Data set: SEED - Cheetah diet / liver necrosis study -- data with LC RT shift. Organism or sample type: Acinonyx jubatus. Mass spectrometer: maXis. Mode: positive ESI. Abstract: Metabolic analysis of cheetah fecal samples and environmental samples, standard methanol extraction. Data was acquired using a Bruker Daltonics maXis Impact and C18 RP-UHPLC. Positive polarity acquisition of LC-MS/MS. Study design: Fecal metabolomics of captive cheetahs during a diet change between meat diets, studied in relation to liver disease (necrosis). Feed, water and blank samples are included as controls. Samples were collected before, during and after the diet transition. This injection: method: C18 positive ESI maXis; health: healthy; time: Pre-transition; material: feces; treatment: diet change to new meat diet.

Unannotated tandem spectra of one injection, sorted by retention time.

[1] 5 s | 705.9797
581.9976   46; 602.0195   175; 644.0089   999; 645.0155   123; 685.9857   52; 705.9823   294

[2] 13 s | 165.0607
68.9820   73; 84.9596   999; 86.9934   106; 99.0296   96; 102.9709   125; 105.0031   83; 107.0003   39; 117.0382   87; 135.0496   58; 145.0329   70

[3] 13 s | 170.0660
68.9822   714; 82.0131   151; 84.9599   380; 86.9924   999; 87.9942   114; 96.9885   159; 99.0292   107; 105.0029   410; 110.0087   232; 128.0200   284

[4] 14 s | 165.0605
68.9828   170; 84.0794   43; 84.9593   999; 86.9930   105; 99.0289   198; 102.9704   51; 105.0022   70; 117.0383   108; 127.0239   76; 135.0010   55

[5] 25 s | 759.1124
121.0642   328; 122.0682   20; 138.0911   149; 540.0085   28; 541.0007   11; 621.9098   13; 622.0291   999; 623.0334   140; 624.0250   11; 644.0094   30

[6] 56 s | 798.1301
132.0814   94; 142.0653   56; 159.0271   54; 159.0904   131; 160.0748   999; 161.0797   213; 177.1021   819; 178.1057   93; 622.0323   181

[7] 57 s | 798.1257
132.0443   40; 159.0916   92; 160.0754   999; 161.0790   136; 177.1021   592; 178.1053   109; 622.0320   60

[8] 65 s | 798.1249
130.0657   29; 148.0742   41; 160.0752   999; 161.0789   58; 177.1023   856; 178.1032   129; 210.0530   27; 622.0269   49

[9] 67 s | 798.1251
132.0417   62; 159.0886   32; 160.0758   999; 161.0778   117; 162.0799   21; 177.1022   879; 178.1044   130; 210.0488   29; 622.0239   27

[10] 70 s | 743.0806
122.0573   181; 210.0495   101; 644.0083   999; 645.0164   153; 646.0121   47

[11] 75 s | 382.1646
84.9593   71; 156.0330   92; 174.0453   45; 184.0282   922; 185.0313   62; 202.0383   999; 203.0406   71; 220.0493   330; 283.0972   148; 301.1053   53

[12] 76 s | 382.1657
84.9594   89; 138.0224   54; 156.0331   107; 174.0432   81; 184.0280   979; 185.0322   77; 202.0385   999; 203.0431   58; 220.0492   327; 283.0951   179

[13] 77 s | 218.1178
100.0763   78; 119.0481   81; 122.0570   999; 128.0539   222; 137.0598   493; 138.0226   266; 146.0631   184; 156.0325   224; 172.0090   106; 174.0445   215

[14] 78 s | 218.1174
100.0751   95; 119.0486   153; 122.0568   999; 128.0538   120; 137.0589   586; 138.0221   122; 146.0654   262; 156.0334   348; 174.0451   149; 192.0537   96

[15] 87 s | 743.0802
105.0688   184; 106.0727   51; 122.0579   87; 122.0967   151; 140.0723   28; 622.0283   999; 623.0326   81; 644.0105   784; 645.0113   117; 646.0225   37

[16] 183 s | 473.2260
116.0701   114; 187.1094   83; 195.0762   703; 223.0719   999; 224.0720   151; 294.1479   117; 322.1405   112; 327.1190   275; 345.1288   250; 346.1344   83

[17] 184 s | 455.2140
116.0708   114; 166.0496   33; 195.0768   635; 196.0793   65; 213.0870   32; 223.0710   999; 224.0732   135; 232.1453   24; 294.1447   100; 322.1357   44

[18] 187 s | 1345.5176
124.0744   37; 174.1128   999; 175.1160   103; 204.0875   90; 336.1333   50; 362.1836   44; 401.1065   56; 652.2443   106; 764.3001   34; 1345.5187   47

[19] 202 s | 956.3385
171.0669   63; 184.0732   174; 354.1311   660; 355.1306   55; 534.1942   999; 535.1999   154; 536.1998   60; 776.2729   79; 777.2835   26; 956.3344   90

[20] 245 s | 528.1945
196.9459   59; 214.9543   62; 427.1487   42; 469.1614   42; 487.1666   356; 488.1704   102; 505.1786   999; 506.1831   289; 507.1741   104; 523.1911   51

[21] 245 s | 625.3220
393.9716   27; 413.9777   22; 415.9739   24; 455.9889   25; 475.9931   35; 477.9909   56; 540.0052   129; 558.0175   42; 622.0285   999; 623.0319   281

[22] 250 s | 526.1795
369.1762   60; 387.1817   91; 405.1969   74; 423.2050   54; 485.1516   604; 486.1559   151; 487.1521   49; 503.1622   999; 504.1670   250; 505.1625   89

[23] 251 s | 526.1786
369.1760   56; 387.1850   117; 405.1961   120; 467.1414   52; 485.1520   560; 486.1568   128; 503.1628   999; 504.1644   226; 505.1647   79; 521.1729   50

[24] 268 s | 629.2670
343.1641   427; 381.1157   354; 399.1226   397; 400.1237   164; 505.1838   112; 506.1945   757; 507.2000   202; 524.2067   123; 591.3212   194; 629.2653   999

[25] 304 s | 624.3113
393.9706   22; 413.9786   14; 415.9742   14; 455.9865   28; 475.9922   21; 477.9898   47; 540.0065   125; 541.0100   12; 558.0174   37; 622.0288   999

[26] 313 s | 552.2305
393.2101   175; 395.2270   849; 396.2281   300; 411.2205   275; 413.2384   999; 414.2392   357; 431.2457   306; 493.1918   851; 494.1992   211; 511.2057   449

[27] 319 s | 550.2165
411.2227   217; 429.2323   263; 430.2363   145; 447.2441   639; 448.2418   241; 509.1905   434; 527.1987   999; 528.2027   232; 545.2040   252; 546.2157   148

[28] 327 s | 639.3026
180.1023   61; 189.1034   51; 273.1177   50; 301.1552   999; 302.1575   195; 353.1592   48; 371.1641   62; 413.1757   107; 431.1836   231; 432.1847   110

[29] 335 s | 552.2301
395.2255   687; 413.2381   805; 414.2396   239; 431.2493   270; 493.1926   999; 494.1965   278; 511.2041   823; 512.2080   270; 529.2145   708; 530.2157   241

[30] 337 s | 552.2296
180.1012   314; 395.2266   803; 396.2305   255; 413.2374   999; 414.2407   358; 431.2459   471; 493.1928   848; 511.2024   982; 512.2064   342; 529.2138   880
